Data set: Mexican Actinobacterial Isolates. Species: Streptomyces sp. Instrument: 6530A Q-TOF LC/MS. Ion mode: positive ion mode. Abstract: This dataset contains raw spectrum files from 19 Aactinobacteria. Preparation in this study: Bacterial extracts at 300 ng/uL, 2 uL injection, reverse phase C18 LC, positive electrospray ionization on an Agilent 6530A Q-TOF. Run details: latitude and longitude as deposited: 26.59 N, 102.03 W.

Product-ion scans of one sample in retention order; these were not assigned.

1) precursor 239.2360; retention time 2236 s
[57.0712 <100> 121.1031 <19> 195.3273 <17> 57.1150 <5>]

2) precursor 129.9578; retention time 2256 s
[88.9335 <100> 69.9362 <43> 88.0725 <26> 74.0887 <6>]

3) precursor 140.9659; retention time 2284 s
[72.9373 <100> 97.9735 <23>]

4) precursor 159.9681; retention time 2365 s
[97.9690 <100> 100.9309 <20> 56.9446 <15> 96.9754 <12> 96.9383 <6>]

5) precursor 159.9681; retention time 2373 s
[97.9690 <100> 56.9424 <38> 71.0460 <16> 55.9354 <11> 98.1198 <9> 108.9579 <6> 56.9719 <4> 100.9314 <4>]
